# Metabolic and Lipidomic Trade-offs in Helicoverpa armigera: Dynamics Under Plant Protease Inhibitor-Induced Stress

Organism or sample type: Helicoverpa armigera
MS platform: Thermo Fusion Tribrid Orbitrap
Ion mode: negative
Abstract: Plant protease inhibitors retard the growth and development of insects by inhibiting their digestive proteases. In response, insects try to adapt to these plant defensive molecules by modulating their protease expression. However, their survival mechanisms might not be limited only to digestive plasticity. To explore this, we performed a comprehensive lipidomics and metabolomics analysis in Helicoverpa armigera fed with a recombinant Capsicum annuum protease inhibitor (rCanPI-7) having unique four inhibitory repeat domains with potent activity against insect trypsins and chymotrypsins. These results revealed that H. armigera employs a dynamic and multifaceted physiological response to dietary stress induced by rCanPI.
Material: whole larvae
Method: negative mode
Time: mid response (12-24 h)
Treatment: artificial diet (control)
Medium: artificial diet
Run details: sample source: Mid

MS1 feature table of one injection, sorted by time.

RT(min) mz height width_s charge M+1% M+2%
13.53 378.9182 1.8e4 86 - - -
13.53 696.7834 1.3e4 39 - - -
13.53 832.7585 9.1e3 31 - - -
13.56 682.6357 2.7e4 14 1 39 -
13.56 391.8965 1.5e4 67 - - -
13.56 746.6437 1.4e4 12 1 46 -
13.59 694.6357 6.0e4 12 1 51 -
13.59 523.5095 4.2e4 12 1 37 -
13.59 819.6602 2.8e4 18 1 58 -
13.59 774.7995 2.2e4 41 - - -
13.59 726.6627 2.1e4 16 1 41 -
13.59 443.8972 2.0e4 72 - - -
13.59 828.6494 1.7e4 11 - - -
13.59 684.6053 1.6e4 9 1 68 -
13.59 872.6398 1.3e4 18 1 41 -
13.59 861.6702 1.2e4 12 - - -
13.59 752.6778 1.1e4 12 1 53 -
13.59 767.6410 1.1e4 11 - - -
13.59 410.9567 1.0e4 69 - - -
13.62 341.1089 4.1e4 128 - - -
13.62 716.8406 3.7e4 38 - - -
13.62 852.8157 1.8e4 36 - - -
13.62 908.7772 1.7e4 41 - - -
13.62 982.7836 1.5e4 16 1 71 -
13.62 715.8473 1.4e4 45 - - -
13.62 312.9728 1.2e4 134 - - -
13.62 764.7705 1.2e4 32 - - -
13.62 785.6463 1.1e4 9 - - -
13.62 762.7737 1.1e4 34 - - -
13.62 497.1383 9.5e3 34 - - -
13.62 714.6177 8.6e3 12 - - -
13.62 659.0644 8.6e3 55 - - -
13.62 379.0826 8.4e3 62 - - -
13.65 500.8525 7.1e4 70 - - -
13.65 568.8400 6.3e4 70 - - -
13.65 636.8276 5.9e4 70 - - -
13.65 455.1019 5.2e4 110 - - -
13.65 772.8026 3.4e4 40 - - -
13.65 918.8061 3.1e4 40 - - -
13.65 605.8878 2.5e4 70 - - -
13.65 840.7897 2.4e4 38 - - -
13.65 784.8283 2.4e4 41 - - -
13.65 299.9190 1.7e4 104 - - -
13.65 595.8589 1.7e4 67 - - -
13.65 818.6279 1.7e4 19 - - -
13.65 694.7863 1.6e4 23 - - -
13.65 341.1456 1.6e4 119 - - -
13.65 439.8882 1.5e4 89 - - -
13.65 662.8305 1.5e4 40 - - -
13.65 910.7744 1.2e4 34 - - -
13.65 783.8346 1.2e4 38 - - -
13.65 658.8899 1.1e4 43 - - -
13.65 1064.8096 9.2e3 34 - - -
13.65 920.8036 8.8e3 40 - - -
13.65 830.7609 8.4e3 32 - - -
13.68 704.8151 4.8e4 40 - - -
13.68 648.8529 4.1e4 72 - - -
13.68 638.8243 3.6e4 69 - - -
13.68 1008.7997 3.0e4 14 1 69 28
13.68 626.7987 1.6e4 38 - - -
13.68 405.2029 1.6e4 72 - - -
13.68 628.7959 1.4e4 38 - - -
13.68 731.8343 9.5e3 27 - - -
13.68 564.9365 9.4e3 38 - - -
13.71 696.6515 3.7e4 10 1 46 -
13.71 738.6621 3.5e4 10 1 46 -
13.71 899.6472 2.6e4 23 1 62 -
13.71 766.6933 2.0e4 11 1 39 -
13.71 770.6883 1.7e4 9 1 46 -
13.71 1132.5878 1.1e4 21 - - -
13.71 1035.6210 1.0e4 20 - - -
13.71 728.6327 1.0e4 9 - - -
13.71 530.9461 1.0e4 58 - - -
13.71 729.6370 8.4e3 15 - - -
13.71 686.6219 8.3e3 11 - - -
13.74 740.6780 2.8e4 14 1 50 -
13.74 1064.6006 1.6e4 21 - - -
13.74 265.1479 1.6e4 102 - - -
13.74 967.6345 1.5e4 20 1 45 -
13.74 311.1687 1.4e4 126 - - -
13.77 708.6516 2.0e4 10 1 68 -
13.80 309.1707 4.7e4 136 - - -
13.80 835.6272 1.7e4 22 1 29 -
13.80 287.1500 8.7e3 63 - - -
13.83 928.6261 4.2e4 23 1 49 18
13.83 1065.6037 9.6e3 22 - - -
13.83 996.6131 2.1e4 23 1 54 21
13.88 361.1632 4.3e4 111 - - -
13.88 377.0855 2.1e4 72 - - -
13.88 409.3111 1.8e4 100 - - -
13.88 387.1511 1.1e4 100 - - -
13.88 992.8045 8.4e3 12 - - -
13.91 794.6220 7.2e4 12 1 57 16
13.91 784.7039 2.5e4 12 1 44 -
13.91 1130.6650 1.4e4 13 1 69 -
13.91 752.6773 1.4e4 12 1 48 -
13.91 257.1759 1.2e4 150 - - -
13.92 710.6673 1.9e4 10 1 48 -
13.92 754.6934 1.8e4 15 1 60 -
13.92 663.8467 1.1e4 17 - - -
